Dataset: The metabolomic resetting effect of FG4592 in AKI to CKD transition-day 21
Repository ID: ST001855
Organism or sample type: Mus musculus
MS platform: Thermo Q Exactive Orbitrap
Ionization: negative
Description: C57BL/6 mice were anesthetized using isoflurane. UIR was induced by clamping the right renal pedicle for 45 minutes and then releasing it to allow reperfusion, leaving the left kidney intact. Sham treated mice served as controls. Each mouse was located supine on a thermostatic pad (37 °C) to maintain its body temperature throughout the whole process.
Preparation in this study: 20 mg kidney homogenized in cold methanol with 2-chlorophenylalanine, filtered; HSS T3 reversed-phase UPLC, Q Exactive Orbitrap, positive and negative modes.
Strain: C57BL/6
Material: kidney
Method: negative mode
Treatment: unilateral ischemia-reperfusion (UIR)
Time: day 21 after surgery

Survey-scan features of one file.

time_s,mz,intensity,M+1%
330,367.030,6.3e4,-
330,611.138,3.7e4,-
330,174.022,1.1e5,-
330,206.996,4.5e4,-
330,167.070,4.4e4,-
330,358.151,3.3e4,-
331,347.099,6.0e5,16
331,301.093,1.1e5,-
331,158.977,8.2e5,-
331,112.984,4.7e5,-
331,134.046,4.2e5,-
332,176.057,5.2e4,-
332,263.097,1.5e5,-
332,264.001,1.2e5,-
332,233.032,6.7e4,-
332,568.608,6.4e4,80
332,725.137,4.9e4,65
332,213.879,4.6e4,-
333,263.023,8.4e4,-
333,410.150,3.9e4,-
333,234.024,3.4e4,-
333,117.018,2.4e5,-
333,593.117,5.1e4,58
333,577.620,5.3e4,92
334,112.984,4.5e5,-
334,188.001,7.3e4,-
334,441.094,5.3e4,-
334,436.173,2.0e5,23
334,281.108,6.0e4,-
334,116.070,4.7e5,-
334,289.050,1.2e5,-
334,202.054,1.1e5,-
334,588.611,8.1e4,46
334,209.045,5.0e4,-
334,320.073,3.5e4,-
335,573.114,7.8e4,43
335,572.116,5.6e4,-
335,221.093,3.6e4,-
335,199.006,3.7e4,-
336,436.588,5.6e4,37
336,585.120,4.2e4,54
336,233.012,1.8e5,9
336,300.182,8.3e4,22
337,204.030,4.8e5,12
337,276.055,4.1e4,-
337,258.044,3.9e4,-
337,112.984,4.3e5,-
337,967.886,4.6e4,85
338,292.120,7.5e4,-
338,288.937,3.3e4,-
338,244.028,1.8e5,10
338,273.891,8.7e4,-
338,272.884,6.8e4,-
338,327.095,3.6e4,-
339,350.056,6.3e4,-
339,295.130,5.0e4,-
339,158.977,7.3e5,-
339,222.077,1.0e5,19
339,211.988,7.7e4,-
339,177.902,5.2e4,-
339,245.060,4.6e4,-
339,213.985,5.8e4,-
340,112.984,4.3e5,-
340,281.089,5.3e4,-
340,144.914,3.5e4,-
340,260.114,3.3e4,-
340,210.026,1.9e5,10
340,176.057,5.7e4,-
340,243.124,3.6e4,-
341,158.977,7.2e5,-
341,134.046,4.0e5,-
341,585.119,5.7e4,-
341,500.237,5.2e4,-
341,332.126,4.9e4,-
341,277.120,4.0e4,-
343,296.100,3.0e5,15
343,389.121,1.9e5,20
343,411.128,9.9e4,-
343,410.087,8.3e4,21
343,580.614,7.4e4,-
344,236.093,7.6e5,13
344,204.981,1.6e5,-
344,426.050,1.4e5,26
344,362.102,1.1e5,16
344,653.258,8.4e4,-
344,394.112,5.4e4,-
344,266.104,5.3e4,-
344,200.092,5.2e4,-
344,214.108,5.1e4,-
344,304.079,4.7e5,12
344,190.050,9.4e4,-
344,278.104,5.0e4,-
344,206.082,4.0e4,-
344,84.950,3.7e4,-
345,116.070,4.9e5,-
345,267.074,2.5e5,14
345,325.045,1.5e5,-
345,208.064,1.3e5,-
345,82.953,8.0e4,-
345,445.086,7.0e4,-
345,327.042,5.2e4,-
345,341.009,4.8e4,-
345,400.198,4.5e4,-
345,219.077,4.3e4,-
345,394.100,4.2e4,-
345,359.019,3.6e4,-
346,420.142,3.5e5,22
346,126.029,1.2e5,-
346,248.096,6.5e4,-
346,148.039,4.3e4,-
346,114.933,3.4e4,-
347,202.995,2.5e5,-
347,246.038,7.6e4,-
347,783.853,7.5e4,84
347,595.143,6.7e4,-
347,131.993,6.6e4,-
347,396.189,6.5e4,-
347,428.590,4.7e4,-
347,180.033,4.6e4,-
347,367.080,4.5e4,-
347,132.044,4.2e4,-
347,166.017,4.1e4,-
347,245.096,4.1e4,-
347,307.140,3.8e4,-
348,134.893,7.0e5,-
348,116.927,6.4e5,-
348,445.148,5.7e5,21
348,277.977,5.2e5,9
348,175.984,2.9e5,-
348,218.996,1.6e5,-
348,349.012,1.3e5,-
348,377.109,1.1e5,-
348,470.093,9.5e4,-
348,232.028,9.4e4,-
348,357.110,9.4e4,32
348,179.047,9.1e4,-
348,292.032,4.8e4,-
348,308.009,4.6e4,-
348,214.027,4.2e4,-
349,266.090,5.9e5,8
349,329.086,4.7e5,10
349,541.173,2.2e5,23
349,308.078,1.3e5,-
349,366.015,1.3e5,-
349,350.051,8.6e4,-
349,393.003,7.0e4,-
349,401.157,3.6e4,-
349,540.177,3.3e4,-
350,138.055,4.4e5,8
350,296.114,4.3e5,19
350,279.996,3.5e5,-
350,396.127,2.8e5,14
350,284.089,1.2e5,-
351,222.026,4.8e5,8
351,258.044,1.2e5,-
351,590.047,6.4e4,-
351,592.044,5.7e4,-
351,372.094,3.4e4,-
351,188.092,3.4e4,-
351,233.012,3.3e5,7
351,148.006,5.4e4,-
351,554.141,4.9e4,-
351,307.124,4.5e4,-
351,230.049,3.4e4,-
352,186.113,3.6e5,11
352,257.151,4.5e4,-
353,545.948,3.5e4,-
353,260.151,3.6e5,12
353,584.108,4.2e4,-
353,92.672,3.9e4,-
353,421.184,3.3e4,-
354,408.909,2.0e5,-
354,407.870,1.9e5,18
354,249.007,1.5e5,-
354,426.869,1.1e5,19
354,498.913,5.9e4,-
354,451.860,4.9e4,-
354,386.949,4.5e4,-
354,438.928,3.4e4,-
355,324.931,9.2e4,-
355,324.927,9.1e4,-
355,249.063,7.4e4,-
355,392.935,6.2e4,-
355,221.093,5.2e4,-
355,186.076,5.0e4,-
355,195.040,4.9e4,-
355,388.947,4.6e4,-
355,220.061,3.5e5,12
355,360.924,2.1e5,-
355,362.921,1.0e5,-
355,290.968,7.7e4,-
355,324.967,6.7e4,-
355,656.892,6.6e4,-
355,449.863,4.2e4,-
355,929.788,3.7e4,94
355,452.908,3.6e4,-
356,385.946,5.1e5,-
356,422.876,3.1e5,20
356,358.927,1.6e5,6
356,406.912,1.6e5,7
356,175.024,1.1e5,-
356,292.120,8.7e4,-
356,415.232,6.6e4,-
356,390.937,6.3e4,-
356,250.072,4.4e4,-
356,775.620,3.9e4,-
356,387.943,4.8e5,-
356,202.017,3.7e5,8
356,405.873,1.8e5,20
356,495.120,1.8e5,25
356,389.940,1.5e5,-
356,192.913,1.0e5,-
356,410.906,9.5e4,-
356,146.922,7.4e4,-
356,527.973,5.8e4,-
356,775.871,5.6e4,58
356,525.975,5.4e4,-
356,567.074,3.5e4,-
357,241.119,1.9e5,9
357,348.087,9.7e4,-
357,156.936,5.8e4,-
357,496.916,5.1e4,-
357,296.100,4.1e4,-
358,172.097,4.5e5,9
358,149.993,3.9e5,-
358,194.910,6.7e4,-
358,545.130,6.4e4,-
358,142.086,3.9e4,-
358,230.013,3.9e4,-
358,511.993,3.5e4,-
358,399.145,2.2e5,19
358,363.167,7.1e4,-
359,610.609,2.2e5,52
359,338.038,4.9e4,-
359,144.044,6.7e5,-
359,164.034,1.1e5,-
360,233.012,3.9e5,-
360,324.073,5.7e4,-
360,132.866,9.2e4,-
360,313.936,6.1e4,-
361,252.088,5.4e5,-
361,134.864,5.8e4,-
361,311.939,5.3e4,-
361,229.155,4.4e4,-
361,436.121,4.0e4,-
361,234.016,3.6e4,-
361,158.977,6.2e5,-
362,149.993,3.8e5,-
362,387.141,4.2e4,-
362,222.077,9.1e4,18
362,214.108,6.3e4,-
362,345.110,6.3e4,-
362,344.183,5.3e4,-
362,946.452,3.9e4,-
363,271.076,2.5e5,13
363,293.115,1.6e5,19
363,887.109,3.3e4,-
363,112.984,4.7e5,3
363,201.113,3.2e5,12
363,369.134,3.5e4,-
363,152.001,3.3e4,-
364,117.018,2.5e5,7
364,261.008,1.1e5,-
365,158.977,6.5e5,-
365,153.022,8.7e4,18
365,806.134,5.5e4,-
365,87.130,4.1e4,-
365,116.070,5.1e5,-
365,134.046,4.4e5,-
365,217.017,3.5e5,8
366,164.071,6.4e5,-
366,310.116,2.8e5,10
366,261.088,1.0e5,-
367,112.984,4.8e5,-
368,143.914,3.3e5,-
368,218.049,9.0e4,-
368,134.046,4.5e5,-
368,192.928,7.4e4,-
368,356.099,5.3e4,-
369,158.977,6.4e5,-
369,116.070,5.3e5,-
369,184.097,1.1e5,-
369,227.140,1.0e5,-
369,266.078,6.1e4,-
369,109.028,5.2e4,-
369,271.094,4.5e4,-
369,189.985,3.5e4,-
369,134.893,5.6e5,-
369,359.125,1.4e5,-
371,149.993,4.0e5,-
371,213.879,5.5e4,-
371,170.081,7.0e5,10
371,253.119,2.3e5,13
371,204.922,2.2e5,-
371,238.075,8.6e4,-
371,285.055,3.7e4,-
372,206.920,2.2e5,-
372,208.917,7.2e4,-
372,292.123,3.8e4,-
372,319.140,4.3e5,19
372,382.136,3.3e4,-
373,116.070,5.3e5,-
373,273.891,9.4e4,-
373,144.914,4.5e4,-
373,170.832,4.9e4,-
374,421.184,8.0e4,23
374,248.006,5.2e4,-
374,209.989,1.7e5,-
374,272.060,6.6e4,-
374,273.065,3.9e4,-
375,134.893,6.2e5,-
375,137.023,3.2e5,-
375,252.037,9.4e4,-
375,116.927,5.7e5,-
375,247.028,1.9e5,-
375,254.103,5.1e4,-
375,274.040,5.0e4,-
376,443.168,4.1e5,22
376,145.049,2.0e5,-
376,212.092,5.6e4,-
376,294.099,4.8e4,-
378,116.070,5.4e5,-
378,407.173,4.5e5,-
378,149.993,4.1e5,-
378,250.072,3.6e5,13
378,271.070,3.3e5,11
378,151.025,3.2e5,-
378,343.935,3.1e5,-
378,341.938,3.0e5,-
378,429.155,2.9e5,-
378,117.018,2.6e5,-
378,116.049,2.5e5,-
378,303.008,2.2e5,-
378,195.050,2.2e5,-
378,259.018,2.0e5,-
378,147.029,1.9e5,-
378,204.079,1.4e5,-
378,146.045,1.3e5,-
378,249.088,1.2e5,-
378,142.065,1.2e5,-
378,405.225,1.2e5,-
378,317.063,1.1e5,-
378,302.034,1.1e5,-
378,175.024,1.1e5,-
378,265.104,1.1e5,-
378,261.041,8.3e4,-
378,345.932,8.1e4,-
378,238.085,7.9e4,-
378,333.041,7.5e4,-
378,373.141,6.6e4,-
378,475.148,6.5e4,-
378,124.006,6.0e4,-
378,188.056,5.3e4,-
378,269.015,5.3e4,-
378,188.038,4.9e4,-
378,343.995,4.7e4,-
378,159.092,4.7e4,-
378,158.118,4.4e4,-
378,284.162,4.3e4,-
378,132.029,3.7e4,-
378,145.013,3.7e4,-
378,84.950,3.6e4,-
378,287.044,3.6e4,-
378,349.151,3.5e4,-
378,243.135,3.3e4,-
378,134.893,6.3e5,-
378,117.054,7.6e4,-
378,395.183,5.8e4,-
378,179.045,5.1e4,-
378,230.049,5.1e4,26
378,526.155,5.0e4,-
378,194.082,4.9e4,-
378,351.014,3.9e4,-
378,140.107,3.5e4,-
379,184.097,4.0e5,11
379,401.113,2.5e5,20
379,428.131,1.9e5,27
379,228.043,3.7e4,-
379,385.141,3.7e4,-
380,365.136,6.4e5,17
380,291.992,1.3e5,-
380,449.098,3.3e4,-
380,228.124,1.4e5,15
380,275.104,1.1e5,-
380,264.091,7.6e4,-
380,485.142,4.8e4,-
381,409.082,1.9e5,24
381,457.184,6.7e4,-
381,159.040,6.5e4,-
381,341.948,5.1e4,-
381,845.888,5.0e4,96
381,339.951,5.0e4,-
381,312.933,3.5e4,-
382,217.017,9.0e4,-
382,308.118,5.8e4,-
382,228.033,5.1e4,-
382,177.902,5.1e4,-
382,134.893,6.6e5,-
382,117.018,2.4e5,-
382,433.129,3.8e4,-
